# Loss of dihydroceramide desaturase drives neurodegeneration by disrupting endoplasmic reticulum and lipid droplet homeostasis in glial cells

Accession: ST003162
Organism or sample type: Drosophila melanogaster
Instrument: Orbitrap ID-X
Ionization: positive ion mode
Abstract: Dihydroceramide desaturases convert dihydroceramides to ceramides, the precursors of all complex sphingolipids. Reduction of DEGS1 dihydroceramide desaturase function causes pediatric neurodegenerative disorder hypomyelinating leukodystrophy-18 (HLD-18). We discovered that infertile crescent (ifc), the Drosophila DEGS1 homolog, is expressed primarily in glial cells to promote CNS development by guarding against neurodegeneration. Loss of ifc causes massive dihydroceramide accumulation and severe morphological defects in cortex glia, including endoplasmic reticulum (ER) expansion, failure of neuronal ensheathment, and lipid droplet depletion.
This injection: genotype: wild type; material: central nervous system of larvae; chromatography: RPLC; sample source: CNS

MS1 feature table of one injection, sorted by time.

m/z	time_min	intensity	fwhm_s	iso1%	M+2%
767.543	14.46	4.3e4	5	-	-
556.442	14.46	4.3e4	23	-	-
452.395	14.46	4.1e4	26	-	-
843.658	14.48	2.0e5	5	66	15
794.509	14.48	1.6e5	6	-	-
757.589	14.48	1.3e5	4	-	-
431.384	14.48	7.8e4	34	-	-
528.411	14.48	7.2e4	34	-	-
933.520	14.48	5.8e4	5	-	-
949.656	14.48	5.7e4	6	-	-
228.196	14.48	5.4e4	45	-	-
885.492	14.48	4.7e4	5	-	-
1082.479	14.48	4.7e4	7	-	-
963.672	14.48	4.6e4	6	-	-
908.493	14.48	4.5e4	5	-	-
810.527	14.48	3.9e4	3	-	-
738.607	14.49	1.8e5	8	28	-
857.674	14.49	1.3e5	6	-	-
1444.036	14.49	1.2e5	5	123	-
369.306	14.49	8.7e4	7	52	-
415.212	14.49	6.1e4	27	41	-
768.046	14.49	5.9e4	5	-	-
1060.497	14.49	5.7e4	7	-	-
892.541	14.50	4.3e4	26	-	-
885.537	14.51	1.0e5	7	31	-
1446.042	14.51	6.2e4	4	-	-
899.497	14.52	9.5e4	6	49	-
905.512	14.53	2.0e5	7	55	16
547.472	14.53	1.9e5	6	33	-
732.455	14.53	1.7e5	10	-	-
1059.494	14.53	9.5e4	7	-	-
789.611	14.53	9.0e4	6	65	15
775.596	14.53	8.8e4	8	45	-
1081.475	14.53	7.8e4	7	-	-
864.455	14.53	7.4e4	10	50	-
948.653	14.53	6.1e4	6	-	-
962.668	14.53	6.0e4	5	-	-
1103.457	14.53	5.8e4	7	39	-
712.479	14.53	5.7e4	7	32	-
1375.974	14.53	4.9e4	6	71	45
